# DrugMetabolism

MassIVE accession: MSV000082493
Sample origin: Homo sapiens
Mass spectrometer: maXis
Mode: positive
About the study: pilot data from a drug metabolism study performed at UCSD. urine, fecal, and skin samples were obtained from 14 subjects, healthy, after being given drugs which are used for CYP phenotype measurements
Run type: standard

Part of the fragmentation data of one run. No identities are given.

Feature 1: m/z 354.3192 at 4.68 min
```text
[99.063,26]
[107.057,7]
[121.069,12]
[127.096,9]
[131.085,9]
[149.097,13]
[167.110,8]
[311.286,8]
[313.288,28]
[314.294,13]
[331.302,100]
[332.307,24]
[349.314,21]
[354.317,43]
```

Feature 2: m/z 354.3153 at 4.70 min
```text
[75.027,20]
[77.007,41]
[93.035,10]
[131.087,26]
[153.162,10]
[295.277,21]
[297.290,11]
[313.291,35]
[314.300,20]
[331.304,100]
[332.300,29]
[333.327,15]
[350.315,11]
[354.317,63]
```

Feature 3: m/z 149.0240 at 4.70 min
```text
[109.067,6]
[133.016,7]
[149.024,100]
```

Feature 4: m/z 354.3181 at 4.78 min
```text
[75.027,11]
[113.081,8]
[121.070,9]
[131.090,10]
[145.107,7]
[147.084,15]
[167.134,6]
[295.279,19]
[313.294,45]
[331.303,100]
[332.308,13]
[349.309,15]
[350.319,6]
[354.321,56]
```

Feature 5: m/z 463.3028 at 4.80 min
```text
[80.947,10]
[138.980,10]
[200.200,7]
[212.036,6]
[221.152,9]
[223.065,7]
[304.213,12]
[313.089,6]
[420.248,6]
[435.453,11]
[438.199,9]
[447.254,10]
[461.338,6]
[463.300,100]
```

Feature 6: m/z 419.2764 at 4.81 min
```text
[138.980,6]
[216.912,4]
[290.797,7]
[300.167,13]
[304.775,5]
[363.168,5]
[376.316,6]
[389.254,6]
[402.235,6]
[417.202,15]
[419.274,100]
```

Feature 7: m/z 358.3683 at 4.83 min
```text
[169.155,4]
[204.923,5]
[214.992,8]
[269.259,9]
[333.295,11]
[338.348,4]
[341.228,8]
[341.309,3]
[348.244,6]
[356.295,7]
[356.325,13]
[356.390,4]
[358.371,100]
```

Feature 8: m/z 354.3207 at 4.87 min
```text
[75.026,9]
[77.007,25]
[95.018,9]
[99.064,9]
[113.079,19]
[131.090,29]
[132.092,10]
[145.105,13]
[147.083,12]
[313.294,36]
[331.304,100]
[332.310,29]
[349.318,17]
[354.318,22]
```

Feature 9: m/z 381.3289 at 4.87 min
```text
[82.030,7]
[145.043,7]
[274.047,10]
[329.722,7]
[337.280,5]
[359.329,6]
[361.300,5]
[364.323,3]
[365.302,6]
[375.201,5]
[379.257,5]
[381.330,100]
```

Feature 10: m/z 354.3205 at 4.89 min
```text
[75.027,12]
[97.100,9]
[99.063,9]
[113.077,10]
[117.073,9]
[131.088,10]
[145.105,10]
[147.085,13]
[295.279,14]
[313.293,42]
[331.303,100]
[332.306,20]
[349.312,17]
[354.322,43]
```

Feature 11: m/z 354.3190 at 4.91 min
```text
[75.029,11]
[77.008,32]
[99.062,7]
[113.132,7]
[149.099,11]
[295.283,10]
[313.294,17]
[314.295,8]
[331.305,100]
[332.307,47]
[333.302,11]
[349.304,7]
[350.318,8]
[354.318,49]
```

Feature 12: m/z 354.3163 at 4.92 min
```text
[75.028,7]
[93.038,7]
[95.015,7]
[99.063,19]
[117.074,17]
[129.075,10]
[131.093,9]
[289.262,9]
[295.279,13]
[313.290,35]
[331.304,100]
[332.302,22]
[333.302,7]
[354.318,61]
```

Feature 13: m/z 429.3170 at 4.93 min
```text
[137.008,9]
[187.033,8]
[196.866,9]
[226.949,10]
[267.938,10]
[278.812,9]
[311.292,75]
[312.306,7]
[336.258,11]
[396.118,8]
[407.294,9]
[409.178,9]
[427.352,11]
[429.321,100]
```

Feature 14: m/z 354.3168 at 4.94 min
```text
[77.005,7]
[113.078,14]
[117.074,7]
[131.092,8]
[145.107,6]
[147.082,9]
[296.292,6]
[313.293,29]
[314.294,8]
[331.304,100]
[332.309,14]
[349.316,6]
[350.322,7]
[354.320,53]
```

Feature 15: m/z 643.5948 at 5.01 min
```text
[121.017,14]
[137.017,10]
[283.260,7]
[290.729,12]
[305.205,7]
[312.160,11]
[369.293,8]
[391.305,26]
[407.302,16]
[436.839,10]
[495.107,11]
[640.394,10]
[641.350,9]
[643.592,100]
```

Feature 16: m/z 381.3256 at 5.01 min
```text
[85.104,69]
[111.121,78]
[145.046,78]
[206.890,61]
[343.223,83]
[347.284,67]
[359.336,92]
[364.302,78]
[371.124,81]
[379.164,100]
```

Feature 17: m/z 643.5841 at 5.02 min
```text
[89.061,9]
[107.969,9]
[256.819,16]
[297.269,9]
[367.852,9]
[391.300,35]
[392.309,31]
[407.303,14]
[408.300,10]
[521.766,13]
[537.271,10]
[581.856,9]
[640.188,12]
[643.588,100]
```

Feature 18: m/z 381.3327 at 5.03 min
```text
[80.948,9]
[84.959,10]
[153.075,7]
[199.071,7]
[272.158,8]
[333.245,7]
[344.232,4]
[348.730,13]
[363.296,5]
[363.321,6]
[377.779,5]
[381.329,100]
```

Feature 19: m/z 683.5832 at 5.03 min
```text
[271.086,6]
[284.809,5]
[310.775,5]
[353.285,100]
[354.286,11]
[355.284,11]
[359.283,12]
[361.281,6]
[362.259,7]
[472.767,6]
[473.922,10]
[486.237,6]
[536.986,6]
[641.061,7]
```

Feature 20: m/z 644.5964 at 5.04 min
```text
[121.015,66]
[124.911,24]
[135.003,33]
[226.951,27]
[233.148,27]
[254.824,27]
[307.228,28]
[377.709,23]
[383.286,29]
[391.307,80]
[407.301,52]
[431.285,23]
[549.034,24]
[644.597,100]
```

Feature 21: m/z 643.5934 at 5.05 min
```text
[120.996,10]
[123.010,12]
[172.039,13]
[325.153,11]
[345.211,12]
[391.310,53]
[392.321,20]
[407.301,13]
[517.003,10]
[563.285,10]
[625.589,17]
[633.955,10]
[640.545,11]
[643.585,100]
```

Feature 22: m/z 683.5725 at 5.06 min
```text
[118.093,10]
[137.010,12]
[270.865,9]
[353.288,100]
[354.288,38]
[355.282,14]
[357.780,15]
[359.289,22]
[359.396,11]
[360.286,9]
[404.757,10]
[464.079,9]
[597.451,10]
[643.617,20]
```

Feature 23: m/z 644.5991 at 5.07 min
```text
[121.015,42]
[137.009,100]
[146.055,48]
[153.003,69]
[155.027,49]
[254.139,41]
[332.957,44]
[377.304,53]
[391.307,100]
[392.308,51]
[407.290,85]
[532.263,44]
[586.838,52]
[627.627,55]
```

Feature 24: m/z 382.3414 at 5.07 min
```text
[83.012,60]
[126.056,83]
[127.036,38]
[129.026,49]
[143.011,40]
[173.801,79]
[193.113,47]
[293.173,51]
[303.266,57]
[347.285,100]
[353.863,68]
[363.319,72]
[364.316,47]
[365.284,62]
```

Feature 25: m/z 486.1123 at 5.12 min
```text
[113.136,18]
[228.227,22]
[233.008,17]
[255.245,17]
[263.057,20]
[278.894,16]
[315.158,19]
[371.171,17]
[372.415,19]
[417.345,14]
[421.255,17]
[446.248,18]
[481.260,15]
[486.116,100]
```

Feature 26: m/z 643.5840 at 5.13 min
```text
[107.846,10]
[121.015,27]
[137.009,16]
[153.004,10]
[155.000,13]
[171.018,25]
[237.258,15]
[273.310,10]
[283.256,13]
[391.307,57]
[393.317,13]
[397.281,10]
[426.674,11]
[643.583,100]
```

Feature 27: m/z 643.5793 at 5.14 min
```text
[121.017,54]
[128.954,29]
[137.012,87]
[158.960,22]
[171.019,21]
[279.201,20]
[316.229,24]
[362.042,21]
[391.309,100]
[392.314,39]
[394.312,20]
[477.913,27]
[596.167,20]
[638.194,25]
```

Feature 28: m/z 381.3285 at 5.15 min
```text
[111.038,4]
[145.041,4]
[147.117,2]
[166.086,4]
[173.068,5]
[304.238,5]
[363.317,11]
[364.288,4]
[365.216,3]
[365.286,3]
[365.311,5]
[379.232,6]
[379.337,4]
[381.331,100]
```

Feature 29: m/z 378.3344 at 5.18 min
```text
[95.018,13]
[111.119,19]
[165.143,6]
[169.928,9]
[204.915,10]
[269.082,15]
[289.107,12]
[315.171,6]
[339.125,7]
[345.266,9]
[369.016,17]
[376.164,8]
[376.222,9]
[378.334,100]
```

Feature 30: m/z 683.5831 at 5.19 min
```text
[181.885,8]
[240.955,11]
[262.025,10]
[353.283,100]
[354.275,24]
[368.251,9]
[385.268,9]
[404.025,9]
[410.309,9]
[464.003,12]
[515.439,34]
[515.932,9]
[625.514,9]
[653.722,14]
```

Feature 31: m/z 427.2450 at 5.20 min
```text
[89.061,7]
[158.962,16]
[188.943,10]
[195.028,9]
[270.149,17]
[287.158,7]
[301.140,14]
[315.122,9]
[362.217,8]
[365.236,7]
[379.215,8]
[386.258,11]
[425.282,7]
[427.247,100]
```

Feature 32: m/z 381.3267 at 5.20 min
```text
[147.114,4]
[163.068,5]
[191.085,6]
[321.234,4]
[325.141,4]
[343.897,5]
[359.343,6]
[364.265,7]
[364.321,4]
[365.177,5]
[365.246,5]
[378.308,4]
[379.280,7]
[381.328,100]
```

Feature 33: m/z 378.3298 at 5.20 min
```text
[82.943,56]
[84.959,56]
[109.101,65]
[163.070,44]
[205.118,44]
[256.161,48]
[317.180,65]
[333.938,58]
[339.310,44]
[359.286,60]
[361.262,100]
[365.299,71]
[376.210,60]
[378.331,98]
```

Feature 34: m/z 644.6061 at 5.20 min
```text
[89.059,14]
[121.013,27]
[137.011,22]
[139.029,19]
[153.004,20]
[154.004,13]
[171.014,19]
[359.303,14]
[391.310,100]
[392.312,31]
[393.312,20]
[407.304,33]
[408.307,30]
[626.583,14]
```

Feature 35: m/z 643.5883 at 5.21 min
```text
[80.949,8]
[121.013,23]
[171.016,19]
[200.961,8]
[204.988,8]
[256.822,11]
[261.855,8]
[281.855,8]
[391.308,23]
[392.320,10]
[407.304,13]
[460.250,10]
[486.377,8]
[643.585,100]
```

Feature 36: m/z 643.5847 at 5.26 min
```text
[121.016,12]
[137.008,9]
[138.006,11]
[155.015,5]
[312.786,7]
[314.777,6]
[391.304,33]
[392.311,11]
[393.303,5]
[394.303,9]
[407.290,6]
[407.320,9]
[550.157,5]
[643.585,100]
```

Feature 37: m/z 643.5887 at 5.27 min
```text
[121.013,10]
[137.008,38]
[151.001,11]
[153.012,10]
[155.015,9]
[171.012,11]
[213.118,6]
[373.287,10]
[391.302,19]
[392.311,14]
[393.300,10]
[397.211,7]
[407.305,12]
[643.591,100]
```

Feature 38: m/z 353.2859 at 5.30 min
```text
[75.027,14]
[83.087,5]
[95.016,7]
[113.077,6]
[117.075,12]
[131.089,9]
[147.084,8]
[295.297,4]
[313.291,28]
[314.294,7]
[331.303,100]
[332.304,20]
[349.311,8]
[353.281,16]
```

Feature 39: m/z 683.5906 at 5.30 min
```text
[350.273,12]
[350.766,11]
[353.286,100]
[354.261,10]
[354.295,24]
[357.152,7]
[359.280,7]
[380.294,7]
[405.103,6]
[419.205,6]
[456.244,7]
[515.418,11]
[516.430,8]
[516.928,8]
```

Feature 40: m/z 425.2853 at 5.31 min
```text
[80.948,4]
[82.946,4]
[83.088,4]
[123.079,5]
[281.283,5]
[294.931,3]
[301.144,5]
[359.200,3]
[382.953,4]
[400.236,4]
[423.300,2]
[423.344,3]
[423.715,2]
[425.287,100]
```

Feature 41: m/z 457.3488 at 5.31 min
```text
[165.069,8]
[196.013,8]
[200.209,12]
[203.141,6]
[253.985,6]
[254.889,8]
[347.753,10]
[397.202,7]
[415.244,5]
[433.735,6]
[454.246,6]
[455.192,6]
[457.350,100]
```

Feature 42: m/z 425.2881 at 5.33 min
```text
[195.091,3]
[217.054,3]
[223.891,3]
[325.173,2]
[333.208,2]
[363.278,2]
[385.237,3]
[386.242,2]
[387.285,2]
[400.798,2]
[406.329,2]
[423.177,2]
[423.270,2]
[425.289,100]
```

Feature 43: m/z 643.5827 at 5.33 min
```text
[93.038,27]
[119.001,29]
[120.996,27]
[121.017,53]
[137.006,24]
[153.003,28]
[167.077,26]
[311.814,23]
[373.285,27]
[374.310,49]
[391.306,100]
[392.307,24]
[393.299,29]
[416.265,27]
```

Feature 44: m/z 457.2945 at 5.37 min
```text
[119.082,9]
[137.007,11]
[189.021,6]
[260.863,7]
[271.141,13]
[273.125,12]
[287.230,12]
[293.071,8]
[307.815,8]
[340.334,7]
[341.162,7]
[397.186,6]
[455.287,37]
[457.293,100]
```

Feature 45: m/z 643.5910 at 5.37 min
```text
[121.015,7]
[137.007,10]
[171.013,11]
[312.147,5]
[373.299,5]
[384.254,4]
[391.304,53]
[392.308,18]
[393.307,9]
[394.332,5]
[407.304,5]
[534.763,4]
[624.132,5]
[643.589,100]
```

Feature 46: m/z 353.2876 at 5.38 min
```text
[75.027,6]
[77.007,8]
[89.041,6]
[95.017,10]
[97.102,5]
[113.079,5]
[117.073,13]
[135.086,7]
[295.284,5]
[313.294,20]
[314.301,7]
[331.304,100]
[332.305,18]
[349.313,13]
```

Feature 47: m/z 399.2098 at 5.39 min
```text
[131.080,8]
[208.093,16]
[233.033,11]
[243.067,7]
[270.939,8]
[290.090,8]
[311.296,7]
[340.362,7]
[351.182,10]
[358.904,9]
[377.269,10]
[384.323,8]
[397.327,10]
[399.215,100]
```

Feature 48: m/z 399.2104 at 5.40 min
```text
[137.097,6]
[141.032,7]
[211.190,5]
[233.167,6]
[302.120,5]
[311.293,6]
[331.300,5]
[368.278,8]
[377.275,10]
[378.278,10]
[384.338,6]
[390.223,7]
[397.302,5]
[399.212,100]
```

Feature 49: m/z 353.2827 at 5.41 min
```text
[77.006,18]
[111.069,5]
[113.077,14]
[117.074,13]
[131.088,7]
[141.166,5]
[147.082,10]
[295.277,10]
[313.293,41]
[314.292,7]
[331.302,100]
[332.304,16]
[333.296,7]
[349.319,6]
```

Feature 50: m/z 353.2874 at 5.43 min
```text
[77.006,8]
[99.062,5]
[113.079,7]
[117.074,12]
[131.089,13]
[147.083,20]
[149.099,5]
[285.270,5]
[295.284,7]
[313.291,41]
[314.296,8]
[331.303,100]
[332.305,14]
[349.311,12]
```

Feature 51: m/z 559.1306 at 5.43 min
```text
[117.085,4]
[209.010,4]
[234.019,4]
[253.912,3]
[299.076,6]
[317.210,4]
[357.058,5]
[361.027,4]
[371.096,4]
[400.120,3]
[431.272,3]
[502.190,3]
[516.037,4]
[559.132,100]
```

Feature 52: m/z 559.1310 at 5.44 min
```text
[223.066,4]
[224.064,1]
[225.061,1]
[298.089,2]
[300.061,2]
[355.064,2]
[357.068,4]
[358.061,2]
[359.071,2]
[371.106,2]
[372.100,3]
[373.102,5]
[461.261,2]
[559.131,100]
```

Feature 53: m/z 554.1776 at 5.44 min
```text
[223.063,89]
[224.061,16]
[225.042,29]
[267.001,12]
[281.052,16]
[297.079,16]
[299.062,33]
[300.065,15]
[355.069,80]
[356.077,16]
[357.060,18]
[371.100,100]
[372.097,15]
[551.635,23]
```

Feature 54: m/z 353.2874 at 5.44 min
```text
[75.027,7]
[95.016,10]
[99.118,8]
[101.043,6]
[113.077,16]
[131.089,15]
[147.086,9]
[295.284,17]
[313.293,27]
[314.304,7]
[331.302,100]
[332.306,25]
[349.316,15]
[353.283,18]
```

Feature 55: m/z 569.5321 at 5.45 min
```text
[99.117,3]
[223.256,3]
[269.154,3]
[283.241,3]
[331.313,3]
[332.755,4]
[349.302,3]
[401.293,3]
[416.714,3]
[475.363,3]
[526.891,4]
[566.262,3]
[566.576,5]
[569.533,100]
```

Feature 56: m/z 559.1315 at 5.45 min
```text
[223.063,2]
[224.064,3]
[225.058,3]
[301.061,2]
[302.061,2]
[330.145,1]
[344.003,1]
[358.073,2]
[359.057,1]
[373.098,5]
[375.686,1]
[519.268,1]
[557.288,2]
[559.132,100]
```

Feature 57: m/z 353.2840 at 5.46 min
```text
[99.063,18]
[101.044,15]
[113.078,12]
[114.083,9]
[117.074,10]
[131.087,17]
[139.150,13]
[147.083,17]
[295.282,16]
[313.294,39]
[314.289,9]
[331.305,100]
[332.302,27]
[349.309,9]
```

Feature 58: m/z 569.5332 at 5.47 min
```text
[127.097,5]
[309.330,4]
[319.927,4]
[342.133,4]
[421.054,4]
[503.194,4]
[506.288,4]
[512.066,4]
[566.632,5]
[567.266,5]
[567.341,9]
[567.470,4]
[567.619,4]
[569.528,100]
```

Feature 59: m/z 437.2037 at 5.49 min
```text
[127.002,65]
[141.127,70]
[181.001,87]
[185.116,59]
[201.055,70]
[209.076,63]
[250.187,65]
[257.715,100]
[267.124,72]
[323.154,67]
[352.202,70]
[363.310,57]
[381.341,76]
[395.222,89]
```

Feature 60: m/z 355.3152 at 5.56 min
```text
[75.028,5]
[95.019,10]
[117.073,16]
[131.087,9]
[147.103,6]
[283.242,5]
[295.294,5]
[313.291,35]
[331.302,100]
[332.303,29]
[333.298,8]
[339.231,5]
[349.315,6]
[353.261,6]
```

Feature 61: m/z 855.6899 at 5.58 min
```text
[125.938,10]
[373.781,16]
[381.295,100]
[382.258,10]
[382.302,53]
[497.376,24]
[499.379,12]
[507.835,12]
[548.397,12]
[561.277,11]
[569.820,11]
[573.074,10]
[669.211,17]
[691.133,11]
```

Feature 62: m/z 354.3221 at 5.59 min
```text
[77.006,16]
[99.063,10]
[103.059,10]
[113.076,14]
[117.073,20]
[127.097,11]
[131.089,22]
[147.082,10]
[295.280,15]
[313.293,47]
[331.303,100]
[332.309,19]
[333.312,9]
[354.318,28]
```

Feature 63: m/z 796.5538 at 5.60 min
```text
[185.083,12]
[348.124,13]
[419.344,16]
[437.193,11]
[438.202,23]
[439.171,13]
[462.355,20]
[465.188,12]
[601.442,12]
[637.170,12]
[672.850,14]
[793.491,11]
[793.559,13]
[796.554,100]
```

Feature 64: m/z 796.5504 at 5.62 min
```text
[358.200,11]
[437.193,27]
[437.293,11]
[437.326,11]
[462.372,22]
[463.364,11]
[529.288,11]
[553.288,10]
[706.466,12]
[755.267,10]
[757.536,12]
[793.424,16]
[794.544,10]
[796.557,100]
```

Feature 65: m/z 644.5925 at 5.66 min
```text
[119.002,18]
[121.012,20]
[122.015,19]
[137.009,39]
[153.004,87]
[171.015,23]
[373.294,38]
[382.309,19]
[391.307,100]
[392.301,34]
[395.294,22]
[402.222,18]
[642.909,26]
[644.589,63]
```

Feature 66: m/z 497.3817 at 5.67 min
```text
[90.981,10]
[163.906,13]
[195.141,11]
[215.789,11]
[270.328,10]
[323.182,10]
[473.155,10]
[475.403,29]
[494.550,11]
[495.238,14]
[495.291,15]
[495.322,15]
[495.367,17]
[497.382,100]
```

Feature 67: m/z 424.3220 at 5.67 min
```text
[135.006,8]
[140.071,11]
[198.863,6]
[223.164,6]
[282.288,6]
[299.130,6]
[299.272,7]
[314.287,8]
[351.180,7]
[380.169,10]
[387.367,6]
[422.247,6]
[422.326,7]
[424.323,100]
```

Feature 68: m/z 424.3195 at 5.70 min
```text
[139.149,9]
[167.063,9]
[205.123,10]
[251.113,10]
[256.821,9]
[260.852,9]
[279.198,7]
[322.152,6]
[354.911,8]
[366.141,7]
[385.235,9]
[386.243,6]
[422.282,8]
[424.321,100]
```

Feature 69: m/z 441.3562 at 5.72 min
```text
[113.063,9]
[117.995,7]
[151.869,8]
[175.096,13]
[202.865,6]
[261.905,12]
[268.118,12]
[279.110,9]
[288.801,8]
[367.162,8]
[399.246,9]
[439.228,8]
[439.341,15]
[441.359,100]
```

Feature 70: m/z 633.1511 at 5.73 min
```text
[113.092,11]
[159.140,9]
[183.104,12]
[207.028,9]
[267.000,9]
[301.210,8]
[301.805,9]
[345.182,9]
[355.069,13]
[356.072,10]
[357.072,10]
[607.187,10]
[631.529,9]
[633.146,100]
```

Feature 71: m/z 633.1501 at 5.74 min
```text
[75.045,2]
[223.065,2]
[225.063,1]
[227.049,1]
[299.071,2]
[355.069,4]
[356.070,3]
[357.071,4]
[358.071,1]
[371.099,2]
[372.090,2]
[373.098,7]
[447.119,4]
[633.151,100]
```

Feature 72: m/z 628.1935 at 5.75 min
```text
[223.064,64]
[281.052,14]
[297.080,14]
[299.062,30]
[300.060,13]
[355.069,100]
[356.071,53]
[357.069,19]
[359.030,21]
[371.103,69]
[372.103,40]
[373.096,16]
[429.092,15]
[445.119,28]
```

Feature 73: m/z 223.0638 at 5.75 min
```text
[119.082,38]
[141.932,31]
[148.931,32]
[155.971,27]
[159.945,22]
[181.926,34]
[182.960,42]
[183.951,37]
[184.988,35]
[200.972,82]
[207.022,20]
[219.966,39]
[223.061,100]
```

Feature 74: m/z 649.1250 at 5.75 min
```text
[123.012,8]
[154.002,9]
[178.093,8]
[318.213,8]
[355.064,19]
[393.310,14]
[394.299,8]
[414.385,9]
[583.871,9]
[588.972,8]
[593.252,10]
[647.476,10]
[647.600,26]
[649.122,100]
```

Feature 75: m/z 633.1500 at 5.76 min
```text
[223.066,2]
[224.063,2]
[225.061,1]
[298.081,2]
[299.075,1]
[300.078,1]
[355.072,1]
[356.071,3]
[357.071,3]
[358.068,1]
[371.098,3]
[372.102,3]
[373.100,5]
[633.150,100]
```

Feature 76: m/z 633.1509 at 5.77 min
```text
[223.072,3]
[225.058,3]
[235.137,2]
[300.085,2]
[301.057,3]
[355.071,2]
[357.072,3]
[358.066,2]
[371.107,4]
[372.098,3]
[373.104,6]
[374.096,3]
[431.082,3]
[633.150,100]
```

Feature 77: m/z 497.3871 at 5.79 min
```text
[115.962,10]
[177.090,8]
[221.093,7]
[267.189,10]
[303.834,7]
[372.191,9]
[381.291,13]
[384.328,9]
[390.176,7]
[391.293,7]
[409.159,7]
[476.400,12]
[494.558,7]
[497.387,100]
```

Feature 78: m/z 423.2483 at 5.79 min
```text
[113.060,55]
[169.177,68]
[185.008,51]
[199.001,49]
[205.033,42]
[223.096,42]
[295.156,62]
[361.201,57]
[377.217,100]
[379.210,50]
[381.329,43]
[395.228,95]
[400.244,55]
[421.323,58]
```

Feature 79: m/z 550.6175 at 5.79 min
```text
[167.923,65]
[181.076,70]
[202.855,61]
[205.046,65]
[237.148,72]
[295.151,87]
[313.100,83]
[339.159,80]
[361.176,74]
[373.287,85]
[460.347,91]
[491.170,74]
[526.412,61]
[529.918,100]
```

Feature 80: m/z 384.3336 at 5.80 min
```text
[80.951,5]
[125.020,5]
[238.106,5]
[255.118,5]
[263.271,7]
[273.021,6]
[305.323,6]
[335.180,6]
[338.344,12]
[341.160,5]
[343.107,5]
[352.254,6]
[382.303,29]
[384.331,100]
```

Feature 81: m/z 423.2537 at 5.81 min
```text
[80.949,39]
[177.169,45]
[187.062,45]
[189.005,44]
[245.064,47]
[247.724,44]
[277.180,43]
[291.129,52]
[329.212,43]
[331.152,49]
[378.224,53]
[395.226,73]
[421.237,100]
[421.316,49]
```

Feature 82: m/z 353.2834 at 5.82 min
```text
[75.026,8]
[77.007,13]
[79.022,8]
[99.064,14]
[121.068,9]
[131.088,7]
[147.084,12]
[285.262,7]
[313.291,23]
[331.302,100]
[331.914,6]
[332.306,20]
[349.310,17]
[353.284,28]
```

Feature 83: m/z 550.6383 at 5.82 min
```text
[179.066,6]
[270.007,6]
[284.267,7]
[296.288,6]
[299.338,6]
[313.192,6]
[350.324,6]
[476.429,6]
[487.181,7]
[511.256,6]
[543.393,6]
[547.348,6]
[548.375,8]
[550.633,100]
```

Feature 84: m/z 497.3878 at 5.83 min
```text
[155.020,11]
[165.093,11]
[185.075,12]
[268.305,12]
[271.172,10]
[384.237,10]
[399.076,9]
[429.243,15]
[438.166,11]
[441.803,11]
[449.310,11]
[451.162,10]
[495.318,16]
[497.389,100]
```

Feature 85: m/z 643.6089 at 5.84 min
```text
[122.016,26]
[137.011,61]
[155.021,29]
[184.888,24]
[230.142,21]
[373.305,21]
[391.303,100]
[392.305,36]
[393.289,21]
[399.137,22]
[475.204,28]
[479.108,23]
[583.669,19]
[641.471,19]
```

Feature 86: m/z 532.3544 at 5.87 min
```text
[188.097,11]
[212.246,10]
[224.103,12]
[239.147,11]
[307.104,10]
[318.788,10]
[359.010,10]
[426.971,12]
[452.000,10]
[487.223,11]
[494.993,11]
[529.363,16]
[529.402,12]
[532.357,100]
```

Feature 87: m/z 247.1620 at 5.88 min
```text
[98.105,6]
[124.087,100]
[125.087,16]
[148.087,8]
[157.097,8]
[165.109,7]
[183.046,4]
[185.130,13]
[189.112,8]
[193.014,5]
[203.137,8]
[212.141,6]
[221.149,8]
```

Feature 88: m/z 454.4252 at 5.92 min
```text
[82.068,16]
[166.120,36]
[184.134,93]
[185.136,49]
[241.181,12]
[270.315,61]
[413.257,34]
[414.271,15]
[414.292,17]
[420.217,12]
[436.423,100]
[437.420,50]
[438.410,21]
[454.430,91]
```

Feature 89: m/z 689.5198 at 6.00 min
```text
[80.952,15]
[155.011,9]
[163.001,10]
[179.009,10]
[216.104,10]
[303.788,8]
[349.881,8]
[357.812,12]
[359.091,10]
[395.267,8]
[429.026,11]
[479.072,9]
[687.517,11]
[689.523,100]
```

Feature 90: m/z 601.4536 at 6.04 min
```text
[85.105,9]
[216.920,8]
[218.916,8]
[265.848,8]
[276.017,8]
[284.810,8]
[344.755,8]
[413.733,9]
[480.685,11]
[520.666,8]
[559.353,9]
[561.381,9]
[598.308,8]
[601.462,100]
```

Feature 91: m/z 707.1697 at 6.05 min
```text
[223.059,6]
[225.054,4]
[227.045,3]
[268.994,4]
[299.057,4]
[356.077,4]
[357.069,6]
[371.112,4]
[373.095,5]
[431.096,3]
[446.112,4]
[530.389,3]
[705.485,5]
[707.170,100]
```
